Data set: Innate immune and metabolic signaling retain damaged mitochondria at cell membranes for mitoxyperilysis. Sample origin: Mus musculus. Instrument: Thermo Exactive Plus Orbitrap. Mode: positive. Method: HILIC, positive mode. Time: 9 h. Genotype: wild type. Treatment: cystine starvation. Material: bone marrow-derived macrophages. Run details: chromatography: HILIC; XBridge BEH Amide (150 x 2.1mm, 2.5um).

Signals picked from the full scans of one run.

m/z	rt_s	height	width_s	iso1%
448.0496	827	1.3e6	84	-
499.0559	827	8.9e5	45	-
442.0585	827	8.5e5	79	-
389.0551	827	6.1e5	110	-
60.0809	827	5.4e5	12	-
232.0431	827	4.5e5	129	-
707.0728	827	4.0e5	81	-
351.1302	827	3.3e5	14	-
552.0591	827	2.5e5	54	-
614.3796	827	2.4e5	24	53
342.0431	829	2.8e6	117	-
709.0699	829	1.6e6	115	-
104.0787	829	1.2e6	10	-
533.3551	829	6.3e5	26	-
104.1351	829	4.5e5	12	-
90.0629	829	4.4e5	49	-
104.1170	829	2.5e5	12	-
234.0401	829	2.2e5	132	-
104.1345	832	1.2e6	12	-
368.1592	832	8.8e5	12	23
104.1183	832	2.3e5	12	-
72.0807	836	2.6e6	10	-
134.1174	836	7.9e5	12	-
127.1228	836	6.2e5	12	-
84.0807	836	3.6e5	10	-
199.1803	836	3.5e5	12	-
117.1021	839	4.9e5	10	-
336.1906	839	3.4e5	26	-
533.8567	839	2.8e5	26	-
495.2376	839	2.5e5	7	-
232.1538	841	3.3e6	21	11
120.1018	841	2.5e6	14	-
116.0818	841	1.6e6	7	-
179.0403	843	3.4e6	132	-
285.0461	843	2.1e6	132	-
283.0490	843	1.3e6	136	-
287.0431	843	1.3e6	134	-
181.0373	843	1.1e6	132	-
136.0756	843	9.0e5	14	-
289.0402	843	4.3e5	86	-
230.0460	843	4.0e5	139	-
328.2221	843	3.0e5	23	-
524.3497	843	2.8e5	24	-
339.0461	843	2.4e5	54	-
461.2530	846	5.1e5	21	-
334.1122	848	2.9e6	12	15
102.0912	848	1.2e6	12	-
496.1652	848	7.9e5	12	-
862.6209	848	5.4e5	12	55
780.9321	848	3.5e5	9	58
91.0538	848	3.1e5	9	-
721.0521	848	2.2e5	56	-
236.0945	850	1.9e6	35	-
164.1281	850	1.3e6	7	-
118.1226	850	8.4e5	9	-
87.0916	850	7.9e5	41	-
114.0661	850	4.8e5	39	-
86.0599	850	4.7e5	11	-
120.0452	850	4.3e5	7	-
178.0530	850	4.1e5	25	-
166.0287	850	4.1e5	7	-
206.0841	850	3.6e5	21	-
221.0916	850	3.3e5	18	-
160.0426	850	2.9e5	37	-
188.0025	850	2.5e5	11	-
204.0686	850	2.5e5	37	-
132.0807	853	3.0e6	14	10
170.0598	853	1.5e6	14	-
403.2313	853	1.3e6	373	-
129.1021	853	1.2e6	9	-
391.0522	853	1.2e6	89	-
130.0649	853	8.3e5	16	-
143.0726	853	8.0e5	14	-
395.0463	853	7.5e5	82	-
189.0677	853	5.8e5	14	-
239.2476	853	5.8e5	9	-
206.0939	853	5.4e5	14	-
160.0754	853	4.7e5	14	-
329.1584	853	4.6e5	46	-
142.0650	853	4.5e5	16	-
284.0215	853	4.1e5	18	-
227.0786	853	4.1e5	16	-
714.0612	853	3.8e5	52	-
115.0537	853	3.2e5	16	-
309.1256	853	2.7e5	39	-
298.9886	853	2.4e5	11	-
164.1389	853	2.4e5	41	-
217.1543	853	2.3e5	37	-
131.1178	855	2.4e6	9	-
167.0833	855	1.9e6	14	11
255.9815	855	1.9e6	14	-
88.0756	855	1.7e6	51	-
91.0539	855	1.6e6	14	-
77.0383	855	1.4e6	14	-
93.0698	855	1.4e6	14	-
259.9776	855	1.3e6	14	-
120.1151	855	1.1e6	16	-
166.1426	855	1.0e6	14	-
136.0617	855	9.9e5	37	-
253.1516	855	7.2e5	9	-
